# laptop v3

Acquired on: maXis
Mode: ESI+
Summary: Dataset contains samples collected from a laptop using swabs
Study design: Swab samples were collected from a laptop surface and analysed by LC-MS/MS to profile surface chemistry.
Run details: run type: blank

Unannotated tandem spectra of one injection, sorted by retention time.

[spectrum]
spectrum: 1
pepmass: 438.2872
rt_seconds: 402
* 107.0846 : 12
* 123.0776 : 12
* 133.0833 : 11
* 136.9298 : 12
* 181.1067 : 12
* 204.1429 : 12
* 236.1132 : 12
* 325.1234 : 12
* 435.8333 : 12
* 438.2869 : 100

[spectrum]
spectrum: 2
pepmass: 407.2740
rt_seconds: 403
* 138.9852 : 3
* 149.0271 : 3
* 152.9953 : 3
* 169.0470 : 4
* 281.1732 : 7
* 282.1781 : 3
* 295.1513 : 17
* 296.1511 : 4
* 297.1619 : 2
* 407.2754 : 100

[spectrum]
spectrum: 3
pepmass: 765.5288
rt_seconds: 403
* 104.9086 : 1
* 107.0806 : 1
* 184.0752 : 1
* 243.0510 : 1
* 351.1681 : 2
* 407.2919 : 1
* 427.2483 : 1
* 511.3131 : 1
* 763.4308 : 1
* 765.5304 : 100

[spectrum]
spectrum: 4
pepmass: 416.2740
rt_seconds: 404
* 223.1553 : 20
* 281.2007 : 21
* 293.1499 : 34
* 295.2017 : 23
* 341.9029 : 20
* 376.3090 : 34
* 377.3220 : 22
* 413.3234 : 29
* 413.7907 : 22
* 416.2731 : 100

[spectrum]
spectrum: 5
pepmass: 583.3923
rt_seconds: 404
* 131.0426 : 3
* 306.1171 : 3
* 333.1429 : 3
* 399.1985 : 3
* 407.8461 : 3
* 501.3492 : 4
* 580.3929 : 4
* 581.3476 : 8
* 581.3875 : 15
* 583.3885 : 100

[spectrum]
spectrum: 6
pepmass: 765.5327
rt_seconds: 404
* 159.1222 : 1
* 339.2067 : 1
* 374.3164 : 1
* 409.2908 : 1
* 427.2337 : 1
* 551.3629 : 1
* 761.4758 : 1
* 763.4462 : 1
* 763.4979 : 1
* 765.5341 : 100

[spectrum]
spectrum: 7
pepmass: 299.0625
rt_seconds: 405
* 191.0012 : 48
* 205.0158 : 42
* 207.0297 : 63
* 209.0176 : 32
* 225.0457 : 50
* 248.9882 : 100
* 265.0207 : 88
* 266.0193 : 43
* 267.0048 : 53
* 281.0510 : 77

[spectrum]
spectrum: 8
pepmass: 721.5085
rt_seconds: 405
* 161.1366 : 1
* 251.1122 : 1
* 261.0362 : 1
* 337.1112 : 1
* 407.2815 : 1
* 409.2914 : 2
* 465.3338 : 1
* 719.2928 : 1
* 719.4568 : 2
* 721.5085 : 100

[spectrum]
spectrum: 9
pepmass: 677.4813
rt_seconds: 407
* 113.0573 : 1
* 195.0703 : 1
* 325.1034 : 1
* 335.2196 : 1
* 347.1777 : 1
* 505.3508 : 1
* 663.4843 : 1
* 675.4365 : 1
* 675.5339 : 1
* 677.4822 : 100

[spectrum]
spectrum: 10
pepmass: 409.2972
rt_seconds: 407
* 55.0458 : 4
* 157.1117 : 4
* 169.0467 : 11
* 281.1737 : 92
* 282.1771 : 32
* 295.1522 : 15
* 297.1707 : 6
* 327.3841 : 4
* 407.2797 : 100
* 409.2917 : 39

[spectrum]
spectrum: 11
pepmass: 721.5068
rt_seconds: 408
* 125.0983 : 6
* 135.1239 : 5
* 407.2850 : 13
* 409.2968 : 10
* 410.2877 : 5
* 411.3677 : 5
* 531.3414 : 5
* 718.4724 : 5
* 719.4540 : 10
* 721.5044 : 100

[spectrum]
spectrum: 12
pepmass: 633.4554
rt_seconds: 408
* 154.0362 : 1
* 167.1099 : 1
* 290.1577 : 1
* 315.1490 : 1
* 334.1732 : 1
* 353.2639 : 1
* 599.4170 : 1
* 631.4193 : 1
* 631.4927 : 1
* 633.4563 : 100

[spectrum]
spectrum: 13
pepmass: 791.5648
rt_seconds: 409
* 281.1730 : 19
* 282.1765 : 4
* 407.2786 : 100
* 408.2813 : 23
* 409.2852 : 5

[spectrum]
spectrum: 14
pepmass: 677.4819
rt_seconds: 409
* 281.1756 : 8
* 333.2092 : 4
* 407.2728 : 7
* 408.2780 : 4
* 409.2933 : 4
* 429.3709 : 4
* 556.3608 : 5
* 675.4031 : 5
* 675.4587 : 4
* 677.4809 : 100

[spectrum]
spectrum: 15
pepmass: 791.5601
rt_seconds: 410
* 281.1717 : 21
* 282.1754 : 3
* 295.1506 : 2
* 407.2772 : 100
* 408.2788 : 23
* 409.2823 : 8

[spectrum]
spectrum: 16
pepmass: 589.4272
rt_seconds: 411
* 147.1210 : 2
* 147.9851 : 1
* 317.1792 : 3
* 411.3604 : 5
* 412.3660 : 2
* 518.3470 : 2
* 555.3934 : 2
* 587.2964 : 3
* 587.3894 : 2
* 589.4264 : 100

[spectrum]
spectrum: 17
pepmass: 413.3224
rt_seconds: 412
* 147.1194 : 11
* 161.1279 : 8
* 177.0596 : 8
* 197.1414 : 9
* 276.2640 : 8
* 280.2809 : 8
* 309.2456 : 8
* 343.2572 : 9
* 395.3777 : 8
* 413.3235 : 100

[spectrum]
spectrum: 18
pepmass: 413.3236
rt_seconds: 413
* 65.0256 : 8
* 95.0840 : 7
* 107.0863 : 15
* 134.9942 : 7
* 156.9985 : 7
* 187.1483 : 8
* 198.9831 : 7
* 229.1953 : 7
* 327.1102 : 8
* 413.3220 : 100

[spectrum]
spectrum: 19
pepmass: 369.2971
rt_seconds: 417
* 68.9389 : 4
* 70.0429 : 4
* 185.1326 : 4
* 195.0085 : 4
* 225.0543 : 4
* 246.1420 : 4
* 253.1817 : 4
* 324.3290 : 11
* 358.3620 : 4
* 369.2981 : 100

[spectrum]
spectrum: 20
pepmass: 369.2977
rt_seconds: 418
* 93.0429 : 9
* 111.1206 : 9
* 132.8981 : 10
* 172.1106 : 10
* 267.2772 : 13
* 275.1295 : 9
* 324.3238 : 29
* 325.3318 : 20
* 325.3655 : 11
* 369.2989 : 100

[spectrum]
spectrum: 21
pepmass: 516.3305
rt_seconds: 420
* 105.0376 : 12
* 175.1056 : 13
* 233.9479 : 13
* 457.8094 : 14
* 499.3687 : 13
* 513.3446 : 27
* 513.3619 : 14
* 514.3264 : 16
* 514.3635 : 35
* 516.3315 : 100

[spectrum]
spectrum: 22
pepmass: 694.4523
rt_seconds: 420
* 121.1033 : 10
* 125.1031 : 12
* 133.0956 : 11
* 325.2693 : 16
* 407.2756 : 10
* 691.4818 : 26
* 692.4562 : 19
* 692.4648 : 16
* 692.4892 : 13
* 694.4584 : 100

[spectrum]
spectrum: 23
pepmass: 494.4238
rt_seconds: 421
* 60.0781 : 13
* 175.1509 : 14
* 257.8864 : 15
* 381.3577 : 12
* 413.4142 : 16
* 491.4002 : 14
* 491.4351 : 13
* 492.4332 : 22
* 492.5159 : 20
* 494.4192 : 100

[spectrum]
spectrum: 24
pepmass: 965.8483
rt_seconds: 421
* 121.0920 : 9
* 185.1108 : 9
* 231.1773 : 8
* 296.1249 : 8
* 418.8363 : 9
* 504.4387 : 9
* 510.4579 : 8
* 577.5438 : 8
* 587.4501 : 8
* 965.8433 : 100

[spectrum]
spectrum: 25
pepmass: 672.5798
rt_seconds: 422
* 211.1459 : 11
* 333.2341 : 10
* 335.3153 : 15
* 365.2072 : 13
* 613.5298 : 10
* 669.5779 : 17
* 670.4667 : 10
* 670.5893 : 13
* 670.6696 : 10
* 672.5795 : 100

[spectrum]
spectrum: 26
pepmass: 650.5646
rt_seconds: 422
* 335.3336 : 7
* 337.1784 : 10
* 351.2909 : 7
* 620.5511 : 7
* 621.0320 : 9
* 647.5044 : 7
* 647.5895 : 10
* 648.5353 : 7
* 648.5851 : 8
* 650.5609 : 100

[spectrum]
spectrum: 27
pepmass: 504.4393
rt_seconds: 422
* 147.1501 : 27
* 163.1453 : 27
* 176.1442 : 26
* 208.1841 : 30
* 236.1816 : 30
* 331.2401 : 36
* 332.2557 : 31
* 392.3049 : 29
* 421.3147 : 38
* 504.4391 : 100

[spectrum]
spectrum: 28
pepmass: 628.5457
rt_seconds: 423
* 319.2888 : 5
* 337.1805 : 5
* 347.3177 : 4
* 373.3665 : 6
* 399.3468 : 5
* 598.4996 : 5
* 625.5312 : 6
* 626.5248 : 4
* 626.5884 : 5
* 628.5433 : 100

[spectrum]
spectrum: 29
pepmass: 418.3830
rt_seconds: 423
* 167.1873 : 38
* 189.0967 : 38
* 190.1826 : 44
* 207.0449 : 62
* 209.0011 : 38
* 209.1103 : 44
* 217.2428 : 50
* 339.2739 : 65
* 355.8810 : 38
* 418.3829 : 100

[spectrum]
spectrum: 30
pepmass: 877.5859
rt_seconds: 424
* 91.0616 : 3
* 159.1075 : 3
* 228.1111 : 3
* 303.2095 : 3
* 335.2543 : 4
* 595.3277 : 11
* 605.3076 : 3
* 874.5577 : 5
* 875.5812 : 4
* 877.5832 : 100
